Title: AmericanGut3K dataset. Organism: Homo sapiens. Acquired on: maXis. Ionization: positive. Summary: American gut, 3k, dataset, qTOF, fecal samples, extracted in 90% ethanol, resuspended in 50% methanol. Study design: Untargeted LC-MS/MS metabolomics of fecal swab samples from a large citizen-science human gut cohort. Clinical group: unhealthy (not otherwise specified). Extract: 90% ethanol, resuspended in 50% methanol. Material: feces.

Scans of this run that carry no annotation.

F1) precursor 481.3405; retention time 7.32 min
283.2646, 999
133.0854, 362
89.0592, 323
177.1147, 235
479.3322, 188
284.2701, 115
155.0996, 95
131.0500, 68
134.0912, 60
90.0633, 53
161.1221, 53
285.2785, 53
239.2379, 51
265.1644, 49
405.1714, 49
146.0876, 45
175.0967, 45
292.8536, 43

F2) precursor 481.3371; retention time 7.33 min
283.2630, 999
177.1136, 217
284.2664, 191
133.0879, 161
89.0627, 121
479.3274, 68
239.2351, 48
87.0451, 46
107.0726, 45
95.0844, 44
155.0916, 40
221.1359, 37
88.9732, 35
329.2407, 32
117.0937, 30
146.0947, 29
237.1262, 27
178.1200, 26

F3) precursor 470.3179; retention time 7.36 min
283.2643, 999
470.3179, 127
284.2668, 122
239.2402, 77
89.0634, 53
111.1198, 49
276.1569, 49
453.3070, 48
133.0853, 43
455.3368, 40
166.0861, 39
131.0778, 38
140.9515, 36
113.1343, 32
243.1559, 32
333.1796, 32
175.0957, 31
237.2219, 30

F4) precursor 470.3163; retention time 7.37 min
283.2654, 999
284.2673, 172
89.0617, 95
133.0874, 85
177.1122, 85
470.3188, 78
144.0780, 71
239.2419, 49
467.2725, 43
90.0117, 42
467.3021, 42
137.1331, 40
352.2259, 39
451.5149, 37
237.2121, 35
149.1414, 33
221.1434, 33
285.2719, 33

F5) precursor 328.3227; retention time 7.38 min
328.3193, 999
267.2726, 154
311.2997, 137
113.1301, 123
315.7654, 123
81.0682, 113
218.0565, 106
92.9970, 99
123.1132, 99
151.1495, 89
232.1311, 65
240.7980, 65
282.2707, 65
326.3590, 62
186.2245, 55

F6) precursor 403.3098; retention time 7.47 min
283.2659, 999
284.2681, 109
120.0775, 104
205.1284, 47
267.9706, 46
353.2127, 46
119.0609, 40
359.6820, 33
141.9603, 32
362.2359, 28
356.0640, 26
195.1224, 25
351.1650, 24
401.2750, 24
131.0840, 22

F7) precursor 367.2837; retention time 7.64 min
367.2797, 999
175.1474, 84
151.0274, 65
121.0969, 60
303.0180, 58
365.1169, 55
235.2413, 43
326.3116, 43

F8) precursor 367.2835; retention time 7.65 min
367.2796, 999
181.1726, 86
324.3284, 78
253.1219, 75
83.0894, 72
365.2770, 69
81.0705, 67
183.1856, 61
325.2762, 53
95.0883, 47
215.1772, 47

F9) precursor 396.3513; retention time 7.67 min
132.1024, 999
86.0970, 531
396.3466, 346
133.1048, 68
350.3453, 53
378.3357, 36
135.1207, 23

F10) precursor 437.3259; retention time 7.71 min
437.3235, 999
98.9848, 131
186.1228, 16
406.1873, 16
358.4441, 15
197.1511, 13
377.3121, 12
220.0359, 12
207.2159, 11
419.3475, 11
434.2839, 11
332.1782, 11
147.1099, 10
408.7339, 10
196.9371, 10
261.2629, 9
234.2157, 8
419.2694, 8

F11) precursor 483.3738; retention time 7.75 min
481.3521, 999
483.3711, 781
274.2787, 104
343.3036, 104
133.1044, 101
385.0023, 89
85.0666, 85
89.0590, 85
241.1271, 85
282.9341, 82
81.0722, 79
117.0941, 79
171.0819, 79
308.9643, 79
181.0776, 76
189.1074, 76
361.3152, 76
464.3513, 76

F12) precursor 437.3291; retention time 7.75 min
437.3228, 999
98.9843, 929
199.1687, 78
267.1732, 58
151.1525, 53
435.3127, 51
183.0983, 48
301.7625, 47
380.2194, 45
361.2599, 44
215.0037, 42
236.7959, 38
378.2706, 37
178.1676, 36
429.2725, 34
126.0893, 33
81.0704, 32
435.2277, 32
